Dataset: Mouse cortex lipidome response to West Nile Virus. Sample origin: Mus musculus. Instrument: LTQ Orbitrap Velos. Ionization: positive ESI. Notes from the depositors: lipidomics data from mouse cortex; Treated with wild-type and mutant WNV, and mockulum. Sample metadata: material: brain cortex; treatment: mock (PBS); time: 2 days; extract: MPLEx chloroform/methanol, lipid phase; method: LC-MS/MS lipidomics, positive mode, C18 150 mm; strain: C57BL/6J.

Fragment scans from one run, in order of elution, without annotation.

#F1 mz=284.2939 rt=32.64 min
<moz>284.2976 266.2330 248.2265 267.2400 249.3135</moz>
<abundance>100 86 48 26 11</abundance>

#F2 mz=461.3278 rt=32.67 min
<moz>444.3333 443.3469 322.3242 378.2783 360.2859 208.0421 206.0344</moz>
<abundance>100 71 32 25 9 8 5</abundance>

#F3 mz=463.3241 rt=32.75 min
<moz>380.2523 463.3266 446.2998 445.3120 322.3101 379.2585 208.0697 323.3133 444.3217 210.0851 362.2415 181.0589 378.2557 222.0851 206.0728 184.1117 207.0759 361.2480 324.3166 193.0588 170.0962 418.3057</moz>
<abundance>100 88 76 74 60 35 23 22 19 17 16 11 7 7 7 6 6 6 5 5 5 4</abundance>

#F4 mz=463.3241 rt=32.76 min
<moz>445.3572 446.3318 444.3751 322.3329 380.2670 323.3167 379.2904 362.2589 210.0456 208.0288</moz>
<abundance>100 77 31 28 18 13 10 7 6 5</abundance>

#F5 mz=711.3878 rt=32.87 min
<moz>693.5889 653.6509 613.6006 591.4524 652.4714 329.3471 692.9193 694.7345 593.4675 427.4969 589.3152 423.4633 467.5084 586.5612 447.3246 629.6221 617.5853 505.3843 321.1945 567.1154 347.2427 271.1396 473.1738 547.3779 612.7413 675.3901 592.3132 439.4072 383.3822 426.2838 184.0491 489.3174 269.2931 451.2859 324.9361 650.4467</moz>
<abundance>100 81 65 63 53 44 41 31 28 27 24 23 22 21 20 20 20 20 17 17 16 15 15 15 14 14 14 14 13 13 11 11 11 10 10 10</abundance>

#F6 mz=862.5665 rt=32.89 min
<moz>775.5806 819.5601 721.5570 593.3830 677.7981 739.5856 592.3561 844.6658 655.7474 803.5562 640.6629 207.9605 649.3359 777.5557 826.6421 499.2775 801.6799 677.1495 845.7085 504.3243 776.4122 578.0552 510.3868</moz>
<abundance>100 72 29 28 27 24 20 20 13 12 9 8 7 7 6 6 6 6 5 5 5 4 4</abundance>

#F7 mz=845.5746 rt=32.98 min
<moz>364.1884 308.1426 576.3723 470.1810 827.6210 219.1238 789.5293 582.3574 251.9762 632.3306 704.6243 627.4854 660.4915 336.2117 785.1646 747.7816 688.4794 802.5555 539.1644 786.6683 280.0596 391.1160 760.6006</moz>
<abundance>100 65 57 44 38 32 26 17 13 12 9 7 6 6 5 5 5 5 4 4 4 4 4</abundance>

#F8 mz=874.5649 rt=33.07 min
<moz>856.5344 689.5796 787.6206 831.7297 789.8059 816.5586 842.6609 814.5157 815.7097 687.6587 760.5890 602.2060 838.3956 686.8102 820.5096 746.5293 700.0769 227.2540 758.5540 756.4640 384.2953 809.3932 769.6456 857.2609 524.4750 851.4906 678.8010 837.5862 535.4196 629.6323 780.7413 794.8313 754.4918 590.2465 580.3140 499.4631</moz>
<abundance>100 92 44 27 24 24 16 16 16 14 13 12 11 11 10 10 10 10 10 9 9 9 9 9 9 8 8 8 8 8 7 7 7 7 7 6</abundance>

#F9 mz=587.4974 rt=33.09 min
<moz>569.5203 570.4749 503.0454 502.2201 568.8513 529.1055 489.3513 542.5637 524.9783 527.3099 529.9800 361.2702 441.3643 524.1417 281.1436 399.3323 514.2296 571.3503 578.5989 313.2704 369.3570 463.2067 303.1694 393.4181 474.3260 506.3169 543.8713 294.1942 316.6700 555.5472 306.1427 467.3752 329.2795 552.9793 545.0667 480.5407</moz>
<abundance>100 84 62 51 49 45 42 37 34 30 24 21 21 20 18 17 17 16 16 16 15 14 14 14 13 13 12 12 11 11 11 11 11 10 10 9</abundance>

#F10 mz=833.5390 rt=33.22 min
<moz>592.3334 648.3884 746.3947 815.5686 647.6814 774.3423 797.5725 733.8206 825.1403 790.3827 772.5500 748.4275 692.7606 704.2855 623.6884 531.0487 588.3912 812.2925 801.6920 769.9060 747.2964 789.6095 706.0420 686.5707 593.1404 823.9460 649.1189 509.6685 558.2754</moz>
<abundance>100 80 48 44 30 22 14 14 12 10 9 9 9 9 8 8 6 6 6 5 5 5 5 5 5 5 5 5 4</abundance>

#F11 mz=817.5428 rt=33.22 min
<moz>184.0728 219.1738 220.1770 677.4709 124.9996 163.1114</moz>
<abundance>100 45 22 14 5 5</abundance>

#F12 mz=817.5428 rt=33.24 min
<moz>800.6952 775.5889 677.6423 633.6231 695.5916 759.0973 465.3828 801.5436 576.4108 782.6003 577.4143 219.2182 787.6074 688.3926 365.2443 720.6000 481.3433 506.1909 184.1853 484.5197 733.5710</moz>
<abundance>100 34 29 21 17 12 10 10 8 8 8 7 7 6 5 5 5 5 4 4 4</abundance>

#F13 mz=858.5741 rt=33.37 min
<moz>207.9974 184.0727 120.9657 673.5165 110.0210 95.0852 651.5350 124.9993 91.0540 131.0847</moz>
<abundance>100 89 48 16 12 7 6 5 4 4</abundance>

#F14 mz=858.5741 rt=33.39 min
<moz>673.6907 771.5795 840.5914 651.7038 760.6088 207.9230 822.7195 772.8992 841.3151 691.7697</moz>
<abundance>100 56 38 20 17 11 5 5 5 4</abundance>

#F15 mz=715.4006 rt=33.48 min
<moz>659.4003 603.3083</moz>
<abundance>100 10</abundance>

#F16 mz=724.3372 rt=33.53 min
<moz>625.5975 626.5722 706.5927 583.4760 705.5839 639.0817 580.7374 360.3802 359.0936 637.3944 707.5406 679.6354 689.6417 688.6328 664.4803 506.2024 588.6136 665.9747 680.2737 599.5925 532.4532 660.7769 390.3521 440.3966 603.6959 364.4418 465.5354 482.3769 333.2818 369.4378 615.5296 681.6090 533.4521 341.1641 666.6256 627.5509</moz>
<abundance>100 83 73 32 27 21 19 14 13 12 12 10 9 8 8 8 7 6 6 6 6 6 6 6 5 5 5 5 5 5 5 4 4 4 4 4</abundance>

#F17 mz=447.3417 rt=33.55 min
<moz>447.3429 429.3195 289.1899 141.1200 307.2403 430.3752 431.2051 402.0091 222.0971</moz>
<abundance>100 80 26 14 14 10 6 4 4</abundance>

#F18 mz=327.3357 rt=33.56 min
<moz>98.9840 174.9922 233.0356 164.9203 215.0698 153.0694 229.0982 251.0468 276.3023 95.0855</moz>
<abundance>100 25 14 10 7 6 6 4 4 4</abundance>

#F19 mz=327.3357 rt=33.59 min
<moz>250.9468 309.2920 281.2090 267.1979 175.0282 227.1519 177.1418</moz>
<abundance>100 18 17 8 7 6 6</abundance>

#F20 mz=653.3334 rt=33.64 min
<moz>653.3354 597.2725 367.2022 541.2096 311.1394 281.1296 337.1921 283.1088 447.1690 297.1239</moz>
<abundance>100 61 11 11 10 6 5 4 3 3</abundance>

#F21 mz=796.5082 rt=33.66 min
<moz>184.0728 266.2833 364.2604 613.4760 315.1943 206.0734 183.1009 124.9994 109.0648 146.9806 264.2687 95.0858</moz>
<abundance>100 45 16 12 10 6 6 6 5 5 5 4</abundance>

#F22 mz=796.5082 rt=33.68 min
<moz>778.6460 737.6802 655.6956 753.5330 364.3056 673.5413 779.5706 616.7335 485.2063 737.0038 183.9904 433.3171 653.3855 574.4845 503.2845 613.6650 740.3103 751.6733 714.8241 456.4028 598.4681 206.1078 656.6752 512.7404 548.2526 306.2398 764.4513 709.5880 501.2292 404.1561 742.4939</moz>
<abundance>100 92 60 50 46 36 21 18 16 14 14 12 11 11 9 7 7 6 6 5 5 5 5 5 5 5 5 5 5 5 4</abundance>

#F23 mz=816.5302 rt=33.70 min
<moz>798.6448 729.5840 675.6840 773.6145 780.5587 631.6298 799.5638 657.5594 342.3132 693.6726 465.3395 754.5931 764.2130 660.9565 341.4136 673.6732 639.6135 807.4703 646.3959 808.2780 755.6138 728.7856 532.1498 718.4331 625.7130 476.4869 582.9109 695.1152 756.6885 595.3914 506.3066 682.6135 719.6699 467.2640 516.6931 642.6816</moz>
<abundance>100 63 51 48 25 18 16 14 13 9 9 8 8 8 8 8 8 8 7 7 7 7 7 7 6 6 6 5 5 5 5 5 5 5 5 5</abundance>

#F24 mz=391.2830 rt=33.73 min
<moz>148.9651 279.1526 113.0892 261.0878 167.0274 71.0616</moz>
<abundance>100 95 29 20 19 9</abundance>

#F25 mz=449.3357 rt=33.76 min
<moz>431.3538 432.3225 389.3041 403.3282 433.0765 407.3936 109.1244 337.2155</moz>
<abundance>100 20 12 9 8 7 5 5</abundance>

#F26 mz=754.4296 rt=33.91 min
<moz>711.4786 631.4705 613.5454 223.1073 532.3665 737.5128 363.2227 461.0645 736.7026 264.0420 448.3846 205.9632 655.6737 612.5909</moz>
<abundance>100 74 19 18 13 13 12 8 8 7 7 7 7 5</abundance>

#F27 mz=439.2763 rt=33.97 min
<moz>221.1102 439.2767 219.1740</moz>
<abundance>100 25 13</abundance>

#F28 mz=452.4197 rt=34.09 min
<moz>407.4052 434.4394 435.3553 239.2212 436.3752 389.2563 406.3318 339.2277 398.4379 392.2821 367.0212 395.1360 417.2587 420.2439 245.1608 349.3710 394.3145 425.1535 191.1893 336.9881 370.0440 396.2775 287.9404 416.0521 410.1869 174.1894 411.2059 352.2376</moz>
<abundance>100 76 62 16 13 12 11 11 11 11 10 10 9 9 9 8 8 8 7 7 7 6 6 5 5 5 5 5</abundance>

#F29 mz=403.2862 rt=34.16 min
<moz>386.2860 320.2256 206.0433 170.0599 384.3450 264.2687</moz>
<abundance>100 47 27 10 6 4</abundance>

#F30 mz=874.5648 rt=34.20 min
<moz>856.6593 689.7076 733.6300 787.3807 814.4877 852.0734 746.5679 227.1793 687.6836 466.5114 688.6818 865.0165 842.6350 789.5526 790.8652 342.2598 838.7148 751.5559 184.0373 818.5652 833.7186 637.7678</moz>
<abundance>100 96 34 32 15 10 9 8 7 6 6 6 6 6 5 5 5 5 5 4 4 4</abundance>

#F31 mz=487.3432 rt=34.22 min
<moz>470.3625 469.4043 348.3527 404.3634 386.3563 208.1259 471.4306 206.0714 442.4861</moz>
<abundance>100 71 39 30 10 9 9 5 4</abundance>

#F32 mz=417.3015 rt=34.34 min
<moz>400.3126 334.2443 206.0384 170.0723</moz>
<abundance>100 54 27 8</abundance>

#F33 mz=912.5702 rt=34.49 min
<moz>509.2031 510.2060 528.2167 527.2131 124.9372 198.9737 142.9477 176.9920 373.2103 584.2416 374.2135 583.2389</moz>
<abundance>100 94 44 44 44 18 18 15 8 7 6 5</abundance>

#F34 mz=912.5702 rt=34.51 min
<moz>912.5638 509.2816 510.2621 385.3483 511.2581</moz>
<abundance>100 66 30 26 4</abundance>

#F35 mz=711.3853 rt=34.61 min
<moz>653.3778 613.4965 615.3569 666.6547 454.2321 655.3903 528.5583 693.6064 325.3417 612.6026 679.1655 649.6570 622.5992 656.0283 495.4297 580.2914 694.6761 430.9539 432.2453 370.0815 445.2955 417.3311 517.2632 365.1725 315.1760 441.5149 501.3184 570.5931 569.6862 443.3380 197.1774 309.3457 547.5477 540.6585 389.2773 555.2366</moz>
<abundance>100 72 52 48 44 34 32 32 29 27 26 26 22 21 20 20 19 19 18 17 17 16 16 16 15 14 13 13 12 12 11 11 11 11 11 11</abundance>

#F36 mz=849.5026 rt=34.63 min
<moz>385.3278 831.6204 757.5848 311.2306 695.6067 465.3237 775.5597 830.7810 293.3356 677.5197 505.3170 666.5314 383.3470 603.5544 699.5769 751.6853 475.3329 269.3201 806.5853 197.1003 507.5170 764.3416 790.9200 429.2487 553.3691 786.4822 419.4737 762.8320 726.6289 463.3663 497.5489 223.0642 593.4439 684.6256 819.7216</moz>
<abundance>100 84 24 22 20 20 17 10 9 9 8 8 8 7 7 7 6 6 6 6 6 6 5 5 5 5 5 5 5 5 4 4 4 4 4</abundance>

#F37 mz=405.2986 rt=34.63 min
<moz>149.0229 322.2102 388.2566 208.0695 264.2682 140.0256 142.0229 121.1008 125.0146 170.0960 321.2177</moz>
<abundance>100 38 28 23 10 8 7 7 5 5 4</abundance>

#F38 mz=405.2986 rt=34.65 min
<moz>388.3434 247.1541 387.1969 289.2263 261.1386 322.3382 361.2409 149.0243 369.2203 141.0824 275.2401 265.2105 293.2104 170.1354 279.1123 135.0312 345.2942 320.1926 323.0188 378.2728 208.2097 335.2682 147.1824 237.1568 171.1236 303.2492 306.9340 287.3181 207.0401 177.1644 239.0267 139.0624 300.1671 364.1812 113.0279 179.1020</moz>
<abundance>100 77 66 64 53 49 30 29 19 18 16 15 15 14 12 12 12 11 10 10 10 10 10 9 9 9 8 8 7 6 6 6 6 6 6 5</abundance>

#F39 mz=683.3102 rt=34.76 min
<moz>666.1937 638.1873 664.7216</moz>
<abundance>100 16 5</abundance>

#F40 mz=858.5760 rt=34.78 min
<moz>840.6731 673.6989 771.5647 184.0234 651.7163 822.7360 524.4789 362.2953 207.9805 760.6809 662.6162 678.6145</moz>
<abundance>100 31 20 15 14 13 11 9 6 5 5 4</abundance>
